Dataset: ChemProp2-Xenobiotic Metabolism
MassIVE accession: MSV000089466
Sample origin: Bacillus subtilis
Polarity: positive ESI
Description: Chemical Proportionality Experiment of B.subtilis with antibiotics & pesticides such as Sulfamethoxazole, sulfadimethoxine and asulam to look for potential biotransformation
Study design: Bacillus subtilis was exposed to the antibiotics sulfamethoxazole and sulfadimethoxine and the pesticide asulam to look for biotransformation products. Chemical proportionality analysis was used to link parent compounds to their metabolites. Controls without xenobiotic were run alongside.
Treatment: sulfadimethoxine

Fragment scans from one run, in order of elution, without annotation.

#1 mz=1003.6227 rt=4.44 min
74.0971 66
147.1858 16
183.1624 100
185.1596 30
292.2276 9
294.2265 4
303.3288 4
401.2938 28
403.2913 35
405.2888 7

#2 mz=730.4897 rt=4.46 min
74.0971 100
147.1857 13
183.1624 83
185.1594 16
292.2285 4

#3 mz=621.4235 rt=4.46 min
74.0971 100
147.1857 9
183.1624 50
185.1594 12

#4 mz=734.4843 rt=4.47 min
74.0971 100
147.1858 13
183.1625 52
185.1595 50
294.2252 3

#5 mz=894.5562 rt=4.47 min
74.0971 82
147.1858 15
183.1625 100
185.1595 32
292.2285 7
294.2265 5
401.2943 15
403.2917 24
405.2883 4

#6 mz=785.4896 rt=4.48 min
74.0971 100
147.1855 17
183.1624 98
185.1593 45
292.2281 5
294.2253 4
401.2935 6
403.2934 10

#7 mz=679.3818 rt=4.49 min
74.0971 61
96.0788 8
132.0552 100
134.0522 19
147.1856 5
183.1623 22
185.1598 7
205.1444 14
218.9068 5
218.9335 3
241.1204 13
243.1180 6
350.1884 6
352.1843 7

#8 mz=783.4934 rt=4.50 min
74.0971 100
147.1862 16
183.1625 100
185.1595 17
224.8684 3
292.2274 8
294.2261 5
401.2920 11
403.2903 8

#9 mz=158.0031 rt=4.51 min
72.0815 6
78.9977 11
97.0081 34
106.9924 26
113.0599 5
125.0028 100
148.0186 7

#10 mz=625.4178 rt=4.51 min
74.0971 100
75.1003 4
147.1857 10
183.1625 27
185.1594 41

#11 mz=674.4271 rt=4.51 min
57.0341 6
59.0499 65
74.0971 100
117.0912 12
147.1855 12
183.1624 77
185.1593 13
292.2285 4

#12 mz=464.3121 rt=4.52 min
57.0704 10
74.0971 100
268.2380 6
303.3301 7
452.5355 6

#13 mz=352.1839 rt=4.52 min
74.0971 100
78.0022 4
96.0786 20
132.0555 38
134.0519 17
302.8394 5
303.3318 8

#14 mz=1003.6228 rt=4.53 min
74.0971 65
147.1859 16
183.1625 100
185.1597 30
292.2286 6
294.2250 5
401.2944 25
403.2909 30
405.2879 6

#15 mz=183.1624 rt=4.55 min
57.0706 8
72.9378 6
74.0971 100
105.0339 46
113.9640 12
131.9744 8
155.9750 4
159.9690 3

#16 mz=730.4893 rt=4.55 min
74.0971 100
147.1857 13
183.1624 85
185.1594 16
292.2285 4

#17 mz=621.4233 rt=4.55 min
74.0971 100
147.1857 10
183.1624 53
185.1594 13

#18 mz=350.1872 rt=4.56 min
74.0971 100
84.9393 5
89.0244 5
96.0790 12
132.0553 66
153.9341 5

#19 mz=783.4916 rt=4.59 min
74.0971 99
147.1856 17
183.1623 100
185.1594 19
292.2283 6
294.2243 3
303.3217 4
401.2931 10
403.2899 9

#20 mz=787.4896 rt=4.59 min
74.0971 100
75.1005 5
132.0551 6
147.1853 14
183.1623 76
184.1663 5
185.1592 52
250.0406 4
292.2290 5
294.2253 9
403.2906 10
599.8401 5
714.0825 5
754.1852 4

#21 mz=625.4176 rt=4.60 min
74.0971 100
75.1004 4
147.1859 9
183.1624 25
185.1595 39

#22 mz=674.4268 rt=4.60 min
59.0500 10
74.0971 100
147.1859 15
183.1625 86
185.1595 18

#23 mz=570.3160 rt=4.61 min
74.0971 66
96.0791 12
132.0553 100
134.0522 21
147.1860 3
183.1622 14
205.1445 10
241.1212 6
243.1192 4
303.3204 4

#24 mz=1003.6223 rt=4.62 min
74.0971 63
147.1859 18
183.1625 100
185.1596 30
220.2146 5
220.2409 4
292.2278 8
294.2249 5
401.2940 27
403.2918 32
405.2893 4

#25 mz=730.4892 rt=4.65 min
74.0971 100
147.1857 13
183.1624 87
185.1593 18
292.2280 4

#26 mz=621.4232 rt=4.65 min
74.0971 100
147.1856 10
183.1624 47
185.1593 11

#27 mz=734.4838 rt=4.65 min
74.0971 100
147.1857 12
183.1624 50
184.1660 3
185.1593 50
294.2263 3

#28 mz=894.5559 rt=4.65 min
74.0971 75
147.1856 15
183.1624 100
185.1594 31
292.2283 6
294.2253 5
401.2939 15
403.2909 22
405.2911 4

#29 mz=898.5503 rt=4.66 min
74.0971 100
75.1004 4
132.0545 5
147.1853 18
183.1625 83
184.1656 6
185.1592 73
186.1633 3
294.2256 9
403.2908 21
405.2887 23
407.2847 7
512.6946 3

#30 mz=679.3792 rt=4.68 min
74.0971 61
96.0789 9
132.0552 100
134.0525 21
147.1857 4
183.1625 26
185.1588 7
205.1446 18
207.1415 3
241.1212 13
243.1178 6
350.1851 9
352.1861 8

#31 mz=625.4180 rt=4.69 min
74.0971 100
75.1003 4
147.1858 11
183.1623 27
185.1593 43

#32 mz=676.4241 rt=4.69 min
74.0971 100
108.8631 3
147.1852 9
183.1625 53
185.1594 32
344.8104 3
394.7401 3
445.2416 3
615.0237 3

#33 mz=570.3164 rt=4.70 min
50.0784 3
74.0971 71
96.0786 12
121.0047 5
132.0552 100
134.0525 23
183.1613 8
205.1442 12
241.1207 9
253.1675 4
303.3308 6

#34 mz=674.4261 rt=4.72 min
74.0971 100
147.1859 13
148.1885 3
183.1625 79
185.1591 13
292.2282 4
303.3223 5
328.1859 4

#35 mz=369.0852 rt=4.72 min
74.0971 4
80.9485 100
142.9386 47
306.2759 4
307.2287 3
311.1264 86
335.6690 4

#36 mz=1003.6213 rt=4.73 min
74.0971 58
147.1861 15
183.1625 100
185.1595 28
292.2277 6
294.2245 4
303.3472 4
401.2938 26
403.2911 34
405.2888 4
786.8127 3

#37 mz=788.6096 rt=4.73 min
57.0707 10
59.0498 21
74.0971 100
75.9643 4
117.0916 5
132.0552 27
134.0529 5
183.1629 13
184.1662 5
185.1595 11
205.1434 7
388.1542 4
570.1929 4
577.7822 4

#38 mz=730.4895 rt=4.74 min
74.0971 100
147.1857 14
183.1623 86
185.1593 17
292.2282 4

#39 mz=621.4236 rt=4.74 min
74.0971 100
147.1857 9
183.1624 49
185.1593 13

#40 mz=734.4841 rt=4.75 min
59.0499 4
74.0971 100
75.1004 4
147.1857 14
183.1624 51
184.1661 4
185.1594 49
294.2255 3

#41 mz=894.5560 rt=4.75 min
74.0971 82
147.1858 16
183.1625 100
185.1595 34
292.2286 7
294.2262 5
401.2945 13
403.2915 22
405.2889 5

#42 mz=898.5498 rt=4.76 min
74.0971 100
75.1004 5
96.9668 4
132.0546 4
147.1856 24
183.1626 82
184.1668 4
185.1595 75
254.8991 3
294.2255 8
303.3327 4
403.2914 25
405.2893 23
407.2825 4

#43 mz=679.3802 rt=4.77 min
74.0971 64
96.0788 11
132.0553 100
134.0523 21
147.1854 5
183.1623 21
185.1588 5
205.1443 15
241.1207 13
243.1192 7
350.1858 7
352.1839 6

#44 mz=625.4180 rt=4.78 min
74.0971 100
147.1859 10
183.1625 27
185.1594 37

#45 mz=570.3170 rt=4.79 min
74.0972 66
96.0791 13
132.0553 100
134.0523 28
183.1628 10
205.1449 9
220.8928 8
241.1206 5

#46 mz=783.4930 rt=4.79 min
74.0971 83
147.1858 13
183.1624 100
185.1599 18
292.2271 8
303.3221 5
401.2959 14
403.2888 6

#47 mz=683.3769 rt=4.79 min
74.0971 100
96.0791 14
132.0552 96
134.0523 87
183.1626 20
185.1598 14
205.1443 17
207.1419 14
243.1176 19
245.1153 8
352.1838 8

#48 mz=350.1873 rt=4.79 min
74.0971 100
96.0788 14
132.0552 67
139.1483 5
157.8944 4
167.0101 5
182.0733 4
248.1098 5

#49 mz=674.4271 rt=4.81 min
74.0971 100
147.1856 12
183.1626 82
185.1595 17
217.9367 14

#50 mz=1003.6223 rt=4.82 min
74.0971 56
147.1858 17
183.1626 100
185.1595 27
292.2272 7
294.2256 6
303.3381 7
401.2935 23
403.2917 33
405.2883 5

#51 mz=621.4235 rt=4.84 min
74.0971 100
147.1857 10
183.1625 52
185.1595 14

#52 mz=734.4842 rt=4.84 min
74.0971 100
75.1003 3
147.1857 12
183.1624 53
184.1660 4
185.1595 49
294.2253 4

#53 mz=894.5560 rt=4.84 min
74.0971 83
147.1857 17
183.1625 100
185.1595 35
292.2286 7
294.2245 5
401.2937 16
403.2915 24
405.2889 5

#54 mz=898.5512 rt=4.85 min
74.0971 100
75.1003 4
132.0549 6
147.1857 18
183.1626 67
184.1658 3
185.1595 66
303.3291 6
352.3902 3
403.2909 20
404.2926 3
405.2881 19
407.2863 4

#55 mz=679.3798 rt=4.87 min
74.0971 67
96.0789 9
132.0553 100
134.0524 20
147.1855 5
183.1624 20
185.1595 5
205.1443 15
207.1409 4
241.1216 12
243.1180 9
303.3330 3
350.1869 8
352.1832 6

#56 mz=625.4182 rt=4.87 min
74.0971 100
75.1004 4
147.1857 10
183.1625 24
185.1595 38

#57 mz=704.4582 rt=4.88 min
57.0707 7
74.0971 100
183.1623 16
185.1600 9
223.0936 6
303.3200 12
370.1255 6
507.3863 7

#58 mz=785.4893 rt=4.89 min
74.0971 100
147.1860 16
183.1625 96
185.1595 38
220.8791 8
292.2286 4
294.2244 7
401.2911 7
403.2896 10

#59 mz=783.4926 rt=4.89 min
74.0971 96
147.1858 16
183.1624 100
185.1591 14
292.2275 8
303.3230 5
401.2955 11
403.2897 7

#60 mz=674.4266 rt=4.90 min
74.0971 100
147.1861 12
183.1625 81
185.1591 14
219.8128 5
292.2289 4

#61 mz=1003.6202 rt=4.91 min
74.0971 79
147.1858 15
183.1623 100
184.1658 3
185.1593 25
292.2288 6
294.2265 4
303.3130 5
303.3547 3
401.2943 26
403.2913 33
405.2907 4

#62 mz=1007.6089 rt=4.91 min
74.0971 100
75.1006 7
147.1857 5
183.1621 51
185.1594 37
219.1130 22
303.3267 5
401.2919 7
403.2930 21
405.2894 14
457.3639 8
458.3703 7
621.3666 4
778.1586 5

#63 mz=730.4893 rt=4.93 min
74.0971 100
147.1857 14
183.1624 95
185.1593 18
292.2280 5

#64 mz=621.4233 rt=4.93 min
74.0971 100
147.1857 9
183.1624 49
185.1594 12

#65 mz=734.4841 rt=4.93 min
74.0971 100
147.1856 13
183.1624 52
184.1660 4
185.1594 50
294.2252 4

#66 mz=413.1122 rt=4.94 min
74.0972 5
80.9484 11
142.9391 23
355.1528 100

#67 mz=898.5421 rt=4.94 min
74.0971 100
75.1003 9
147.1860 6
183.1623 29
185.1594 23
403.2929 6
405.2912 7
457.3649 4
458.3687 4

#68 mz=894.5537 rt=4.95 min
74.0971 100
75.1005 4
147.1857 14
183.1625 83
185.1595 28
292.2280 6
294.2258 5
401.2945 13
403.2916 19
405.2882 4

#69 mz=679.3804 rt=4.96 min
74.0971 85
75.1001 3
96.0790 9
132.0552 100
134.0522 17
147.1853 5
183.1625 22
185.1595 7
205.1442 18
241.1209 14
243.1177 6
350.1877 7
352.1837 9

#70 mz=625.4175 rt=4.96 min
74.0971 100
75.1003 3
147.1855 8
183.1625 23
185.1594 35

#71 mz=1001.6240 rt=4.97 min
74.0970 62
147.1856 14
183.1622 100
185.1593 13
221.0347 9
292.2274 9
401.2943 34
403.2891 16

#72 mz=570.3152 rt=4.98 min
74.0971 79
96.0790 14
132.0553 100
134.0526 21
183.1625 10
185.1601 4
205.1445 11
223.9261 5
241.1207 5
243.1190 3

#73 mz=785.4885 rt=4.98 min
74.0971 100
147.1859 16
183.1624 84
185.1593 28
292.2283 4
294.2253 4
303.3199 6
401.2928 4
403.2912 9

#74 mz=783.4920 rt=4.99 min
74.0971 92
147.1857 14
183.1625 100
185.1592 14
218.9519 11
292.2276 8
401.2912 12
403.2873 6

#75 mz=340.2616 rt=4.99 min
57.0707 12
74.0971 100
98.9847 42
155.0471 6

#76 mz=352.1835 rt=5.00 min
74.0971 100
91.0549 5
96.0786 15
132.0551 39
134.0523 26
212.0178 5
218.1498 16
218.1765 19
228.0808 24
285.9991 5
302.9437 5
303.3216 6
306.1268 6
311.1878 15

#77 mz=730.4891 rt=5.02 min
74.0971 100
147.1856 13
183.1624 86
185.1593 17
292.2283 5

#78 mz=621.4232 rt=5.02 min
74.0971 100
147.1857 10
183.1624 51
185.1594 12

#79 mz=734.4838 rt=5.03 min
74.0970 100
147.1857 12
183.1623 51
184.1661 3
185.1592 47
294.2247 4

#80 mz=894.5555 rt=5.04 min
74.0970 94
147.1857 17
183.1623 100
185.1592 37
217.7820 8
292.2276 6
294.2245 5
401.2936 14
403.2906 22
405.2857 4

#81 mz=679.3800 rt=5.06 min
74.0971 62
96.0788 9
132.0552 100
134.0522 20
147.1860 4
183.1629 17
185.1590 5
205.1446 17
207.1413 4
241.1208 13
243.1178 6
350.1845 6
352.1828 6

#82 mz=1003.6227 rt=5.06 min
74.0971 62
147.1858 14
183.1624 100
185.1595 26
224.0865 4
292.2286 6
401.2922 28
403.2908 36
405.2860 8

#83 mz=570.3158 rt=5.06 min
74.0971 78
96.0789 12
132.0552 100
134.0522 27
147.1857 4
183.1623 14
205.1435 12
241.1209 3
243.1169 4
303.3110 5
303.3496 5

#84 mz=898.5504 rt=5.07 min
74.0971 100
75.1002 4
132.0554 6
147.1858 18
183.1624 86
185.1592 77
292.2249 4
294.2251 8
303.3148 6
303.3481 4
356.0659 4
403.2896 25
405.2882 15
744.8677 5

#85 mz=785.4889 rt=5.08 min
74.0971 100
147.1857 14
183.1624 79
185.1593 31
219.7438 5
219.7697 9
264.1537 3
292.2274 6
303.3377 4
401.2924 5
403.2917 8

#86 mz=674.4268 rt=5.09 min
59.0499 3
74.0971 100
89.0600 5
147.1852 9
183.1624 71
185.1595 13

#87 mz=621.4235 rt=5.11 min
74.0971 100
147.1857 10
183.1624 52
185.1595 13

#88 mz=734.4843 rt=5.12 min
74.0971 100
147.1857 13
183.1625 51
184.1662 3
185.1594 51
294.2256 4

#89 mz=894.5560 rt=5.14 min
74.0971 91
147.1857 16
183.1625 100
184.1659 3
185.1593 33
292.2289 6
294.2239 4
401.2939 14
403.2913 21
405.2896 4

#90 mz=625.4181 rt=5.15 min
74.0971 100
75.1003 3
147.1857 9
183.1623 24
185.1593 35

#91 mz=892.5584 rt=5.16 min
74.0971 74
147.1857 15
183.1624 100
185.1596 14
292.2278 6
401.2941 23
403.2914 12
739.5063 6
